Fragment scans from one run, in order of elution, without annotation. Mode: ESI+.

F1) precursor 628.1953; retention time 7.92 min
strong (>30%): 223.046 299.049 355.061
medium (5-30%): 73.011 149.020 167.032 224.046 225.025 266.985 281.037 284.997 285.997 286.995 297.069 300.050 301.049 303.009 341.007 356.060 357.059 359.020 360.016 371.092 372.090 373.078 429.083
weak (<5%): 207.012 226.025 430.084

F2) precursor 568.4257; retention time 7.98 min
strong (>30%): 119.055 133.074 142.914 145.073 147.092 159.091 171.095 173.110 175.127 197.110 209.113 282.267 481.178 505.253 506.261 537.275 541.235 542.234 543.237 565.263 566.279
medium (5-30%): 95.052 107.055 121.070 157.075 183.096 185.110 201.143 211.133 262.157 476.361 503.241 507.252 551.220 566.469 568.426

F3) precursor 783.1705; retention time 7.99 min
strong (>30%): 783.171
weak (<5%): 109.071 147.041 147.090 223.043 224.046 225.025 268.986 282.039 284.998 299.051 300.054 301.041 355.060 356.057 357.054 358.061 360.020 361.025 373.086 429.083 431.075 470.234 523.297 549.290 549.366 579.239 606.542 630.442 710.471 721.507 779.550 780.531 781.178 781.387 781.529

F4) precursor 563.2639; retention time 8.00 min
strong (>30%): 503.238 504.252 505.251 535.270 560.134 561.130 563.260
medium (5-30%): 121.072 142.912 145.074 147.037 173.110 197.111 251.146 261.205 282.267 285.228 286.236 299.295 310.296 335.248 452.212 475.222 479.243 480.246 489.215 490.224 492.214 506.253 507.237 536.271 560.315 560.408 560.512 561.287 561.393

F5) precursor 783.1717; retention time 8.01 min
strong (>30%): 783.171
medium (5-30%): 781.187
weak (<5%): 109.070 133.077 143.063 184.052 211.104 223.045 230.978 231.124 283.021 299.048 301.124 319.191 328.255 355.059 356.058 357.058 359.015 372.095 393.287 413.259 414.269 462.158 550.354 586.401 613.174 615.187 621.446 647.170 690.645 779.577 780.509 780.572 781.519

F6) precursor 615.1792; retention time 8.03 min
strong (>30%): 613.181 615.178
medium (5-30%): 534.259 585.186 587.185
weak (<5%): 461.228

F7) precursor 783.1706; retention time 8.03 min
strong (>30%): 783.170
weak (<5%): 142.915 184.868 223.048 224.049 225.029 230.976 277.163 286.992 299.048 301.048 355.063 356.061 357.058 358.061 375.072 393.288 413.266 429.084 431.073 559.128 613.180 614.179 615.176 647.164 750.549 779.574 780.541 781.195 781.430 781.540

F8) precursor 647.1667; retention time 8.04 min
strong (>30%): 647.166
medium (5-30%): 573.284
weak (<5%): 149.019 223.047 224.049 225.038 237.065 238.062 239.060 286.001 299.048 301.052 314.068 315.062 355.060 356.065 357.054 358.059 359.023 369.073 370.076 371.078 372.087 473.221 531.237 565.275 574.290 609.275 610.266 613.162 614.168 633.305 644.203 644.449 645.189 645.486

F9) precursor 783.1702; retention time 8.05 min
strong (>30%): 783.170
weak (<5%): 164.898 223.044 224.049 225.043 283.033 284.996 286.000 299.050 300.052 301.050 342.008 355.061 356.064 357.059 358.064 360.021 361.019 429.090 430.080 431.075 459.319 646.459 765.151 766.155 779.584 780.570 781.207 781.552

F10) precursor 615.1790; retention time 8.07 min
strong (>30%): 284.996 355.059 356.060 357.059 613.182 615.180
medium (5-30%): 73.010 142.911 223.043 224.043 225.035 226.033 250.241 262.244 266.986 267.985 285.995 286.997 299.051 300.050 301.048 357.200 358.057 359.023 360.020 361.013 371.095 372.092 373.091 514.452 515.458 534.256 585.184 587.188 612.470 613.449

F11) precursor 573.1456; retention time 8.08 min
strong (>30%): 573.146
medium (5-30%): 237.061 238.063 239.060 299.050 301.047 357.059
weak (<5%): 73.010 147.040 149.021 167.031 223.047 224.046 225.040 226.026 227.022 240.060 268.982 281.038 282.037 283.035 284.995 285.998 286.996 300.048 302.048 303.041 332.214 343.004 355.062 356.061 358.059 359.055 361.014 417.027 571.416

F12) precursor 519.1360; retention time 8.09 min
strong (>30%): 149.020 281.037 299.049
medium (5-30%): 147.040 167.032 221.066 223.045 225.025 239.078 282.038 283.023 300.050 301.047 326.955 344.967 345.967 346.963 359.019 415.030
weak (<5%): 73.010 150.020 168.033 416.030

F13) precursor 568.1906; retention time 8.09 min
strong (>30%): 223.046 237.062 281.037 299.049 355.060
medium (5-30%): 73.011 142.913 147.040 149.020 167.032 207.013 224.047 225.025 238.063 239.061 266.984 282.037 284.996 285.996 297.070 300.050 301.047 341.008 344.966 356.061 357.058 359.018 371.092 415.029
weak (<5%): 283.033 360.019

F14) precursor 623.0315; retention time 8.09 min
strong (>30%): 477.985 540.004 623.031
medium (5-30%): 289.930 331.942 351.948 393.963 413.969 415.965 455.982 475.988 541.006 558.016 621.439
weak (<5%): 290.914 353.946 373.956 457.981

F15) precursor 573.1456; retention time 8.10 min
strong (>30%): 573.145
medium (5-30%): 237.062 239.060 299.048 301.047 357.059
weak (<5%): 73.011 149.019 167.031 169.028 223.047 224.046 225.028 226.025 227.025 238.063 240.060 266.984 267.984 268.979 281.037 282.039 283.034 284.998 285.997 286.994 300.050 302.048 305.008 343.005 346.964 355.058 356.061 358.059 361.015 417.026

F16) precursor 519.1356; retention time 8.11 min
strong (>30%): 281.037 299.049
medium (5-30%): 73.011 147.039 149.020 167.032 207.013 223.045 225.024 239.079 282.037 283.019 300.049 301.048 326.958 344.967 345.967 359.020 415.030
weak (<5%): 91.025 150.020 226.026

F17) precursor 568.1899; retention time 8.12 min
strong (>30%): 142.912 223.044 237.062 299.048 355.060
medium (5-30%): 73.010 144.910 149.020 167.033 207.013 224.045 225.025 238.064 239.060 266.984 281.038 282.266 283.032 284.996 285.994 297.068 300.052 301.046 303.009 326.955 344.970 356.061 357.060 359.019 360.017 371.091 415.025
weak (<5%): 160.925 227.020 282.039 525.302

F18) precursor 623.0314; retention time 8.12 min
strong (>30%): 477.985 540.004 623.031
medium (5-30%): 289.930 331.943 351.951 393.964 413.970 415.965 455.982 457.977 475.989 541.008 558.016 621.439
weak (<5%): 290.913 353.948

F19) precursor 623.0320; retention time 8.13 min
strong (>30%): 477.985 540.004 623.032
medium (5-30%): 289.929 331.942 351.951 393.963 413.970 415.964 455.982 457.978 475.989 541.008 558.016 621.443
weak (<5%): 269.921 287.936 333.937 362.228

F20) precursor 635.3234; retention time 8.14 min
strong (>30%): 549.284 550.285 633.150 635.324
medium (5-30%): 118.021 332.218 350.229 376.242 551.289 632.392 633.454
weak (<5%): 286.261 310.226 358.229 633.351 633.404

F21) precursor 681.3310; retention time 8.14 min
strong (>30%): 594.322 663.319 664.321 678.437 681.332
medium (5-30%): 115.057 119.056 142.912 160.057 164.896 223.042 355.064 355.275 359.018 440.231 479.247 503.263 535.303 536.308 552.265 561.253 566.294 567.300 579.292 589.266 595.319 596.330 603.295 604.297 605.301 621.311 631.291 649.302 665.326 679.434 679.517

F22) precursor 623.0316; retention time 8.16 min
strong (>30%): 540.004 623.031
medium (5-30%): 241.178 252.219 258.206 259.191 289.930 331.943 351.950 393.963 413.972 415.968 455.983 475.990 477.986 510.430 528.441 541.005 558.013 621.453
weak (<5%): 290.914 362.225 395.959 457.978

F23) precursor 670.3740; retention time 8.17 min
strong (>30%): 550.421 670.375
medium (5-30%): 142.912 283.191 551.427 589.310 591.457
weak (<5%): 144.909 163.122 284.191 341.009 359.022 528.444 552.427 588.302 592.460 622.026 649.330 667.329 667.435

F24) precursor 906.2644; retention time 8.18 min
strong (>30%): 239.079 299.051 355.060 356.061 359.019 429.083 430.082 683.463
medium (5-30%): 147.040 149.020 167.032 221.066 222.070 225.026 240.080 266.982 281.039 284.995 295.091 300.053 301.046 341.008 342.008 357.058 360.020 361.016 399.245 400.976 415.032 418.985 431.081 432.080 489.054 503.104 670.369 684.473

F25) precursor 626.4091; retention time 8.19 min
strong (>30%): 258.206 623.033
medium (5-30%): 157.076 163.124 171.094 223.046 241.179 242.183 252.217 259.191 260.193 276.220 284.997 299.050 355.061 356.060 464.421 478.987 492.416 510.428 511.430 528.438 529.441 541.006 608.397 624.034
weak (<5%): 131.058 145.075 185.111 215.160 225.025 229.176 253.221 480.417

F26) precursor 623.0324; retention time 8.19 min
strong (>30%): 540.004 623.032
medium (5-30%): 241.178 252.217 258.206 259.192 331.943 351.950 393.963 413.971 415.967 455.983 475.993 477.985 510.426 528.438 541.008 558.015 621.451
weak (<5%): 289.928 373.957 492.417

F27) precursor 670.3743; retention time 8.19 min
strong (>30%): 142.912 550.422 670.373
medium (5-30%): 283.190 551.423 591.460 667.340
weak (<5%): 149.019 160.924 259.193 355.055 359.020 552.427 589.307 622.026 649.329

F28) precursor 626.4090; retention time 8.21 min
strong (>30%): 241.178 252.216 258.207 259.192 623.033
medium (5-30%): 121.073 133.074 145.075 147.091 157.077 171.093 185.111 199.127 215.161 223.046 225.023 229.178 242.183 253.218 260.195 276.219 299.049 355.058 356.063 464.418 492.417 493.420 510.425 511.428 528.439 529.442 541.006 608.396 624.034
weak (<5%): 107.056 239.165

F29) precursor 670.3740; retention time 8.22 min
strong (>30%): 142.912 550.422 670.373
medium (5-30%): 283.189 551.423
weak (<5%): 144.908 160.926 284.192

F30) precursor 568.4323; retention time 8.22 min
strong (>30%): 568.432
medium (5-30%): 142.912 237.062 299.049
weak (<5%): 91.021 93.039 109.071 119.057 131.061 133.074 147.091 149.020 175.125 184.867 197.114 201.143 209.114 211.129 223.045 260.223 264.257 282.269 285.203 298.221 300.050 310.297 311.298 332.210 355.064 356.057 357.064 402.285 403.299 477.365 525.308 566.473

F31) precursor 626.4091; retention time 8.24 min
strong (>30%): 258.207 259.191 623.033
medium (5-30%): 119.057 157.077 163.126 171.095 185.111 223.046 225.024 229.176 241.178 242.182 252.217 260.194 276.218 284.998 299.049 355.060 356.060 464.424 492.417 510.427 511.431 528.438 529.440 541.007 608.399 624.033
weak (<5%): 133.074 145.076 159.092 215.161 374.193 493.415 622.029

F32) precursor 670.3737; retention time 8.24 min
strong (>30%): 142.912 550.421 670.373
medium (5-30%): 283.189 551.422
weak (<5%): 149.020 160.924 167.033 239.078 284.193 299.053 355.058 359.017 418.988 494.490 528.434 552.420 622.025

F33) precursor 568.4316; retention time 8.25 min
strong (>30%): 568.434
medium (5-30%): 142.911 145.075 171.094 175.125 197.113 209.115 282.267
weak (<5%): 106.042 107.055 119.057 123.088 133.074 157.077 158.081 159.093 163.085 173.111 174.113 183.095 189.106 211.129 223.130 246.120 259.185 266.192 281.040 299.047 310.294 339.231 355.056 476.362 535.271 565.447 566.473 566.618

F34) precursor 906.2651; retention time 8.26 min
strong (>30%): 239.078 299.048 355.060 356.061 359.019 429.082 430.084
medium (5-30%): 149.019 167.033 221.065 222.064 225.026 240.079 281.037 284.995 295.090 300.050 301.049 341.006 342.004 343.003 357.058 358.060 360.019 361.017 400.977 415.029 416.031 418.991 431.079 503.100 670.369
weak (<5%): 73.010 147.038 241.079 283.039

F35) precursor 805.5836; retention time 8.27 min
strong (>30%): 164.032 265.202 275.186 314.293 438.243 769.561 787.571 788.575 805.583
medium (5-30%): 146.018 182.023 200.035 210.019 228.033 246.045 249.208 282.230 292.212 293.198 315.296 328.239 392.236 410.245 420.232 439.246 455.269 456.253 473.284 491.292 509.303 571.355 624.515 670.369 751.547 770.564 789.576

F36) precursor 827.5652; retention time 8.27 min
strong (>30%): 827.565
medium (5-30%): 682.526
weak (<5%): 184.048 636.519 637.517 664.513 683.524 684.522 727.656 728.669 739.558 740.555 765.578 766.570 809.559 810.547 811.578 825.588

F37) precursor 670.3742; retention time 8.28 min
strong (>30%): 142.912 550.422 670.372
medium (5-30%): 149.018 225.025 283.191 299.049 359.018 418.987 551.426 575.290 635.313 667.341
weak (<5%): 147.041 160.923 164.895 167.032 223.042 239.076 284.996 341.006 344.963 355.061 360.021 400.981 415.030 419.987 420.994 425.393 429.076 552.428 574.294 576.292 622.035 636.323 668.347

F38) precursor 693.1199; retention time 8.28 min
strong (>30%): 693.119
medium (5-30%): 568.434
weak (<5%): 73.011 102.024 142.913 171.092 223.045 299.046 300.049 301.057 355.064 356.062 402.976 403.979 415.029 416.033 417.028 465.385 466.388 491.041 560.252 569.438 570.449 608.332 632.394 633.148 634.147 636.420 678.471 689.429 690.439 690.530 691.308 691.401 691.477 691.533

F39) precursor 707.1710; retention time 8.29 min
strong (>30%): 707.171
medium (5-30%): 355.060 357.057
weak (<5%): 142.913 149.021 223.045 224.048 225.040 281.036 283.035 284.998 285.996 286.995 297.069 299.050 300.051 301.049 302.050 343.007 350.227 356.061 358.059 359.019 360.021 361.018 362.018 368.236 371.092 372.096 373.089 374.090 429.084 430.083 431.079 447.114 636.428

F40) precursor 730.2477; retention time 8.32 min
strong (>30%): 223.046 299.050 355.060 356.061 359.019 371.092 429.082
medium (5-30%): 149.020 167.033 224.046 225.025 239.078 266.985 281.036 284.998 285.025 285.998 297.070 300.050 301.049 341.010 342.008 357.058 360.021 361.017 372.094 373.085 430.083 431.083 445.115 467.097 468.098 469.094 541.119 542.119 543.116

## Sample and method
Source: Rivulariaceae (cyanobacteria)
MS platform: maXis
Study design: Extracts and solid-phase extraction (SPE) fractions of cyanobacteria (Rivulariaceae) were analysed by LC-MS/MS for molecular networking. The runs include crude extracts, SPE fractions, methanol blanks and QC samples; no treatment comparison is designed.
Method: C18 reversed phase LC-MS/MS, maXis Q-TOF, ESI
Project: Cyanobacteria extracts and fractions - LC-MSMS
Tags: Rivulariaceae, Cyanobacteria
MassIVE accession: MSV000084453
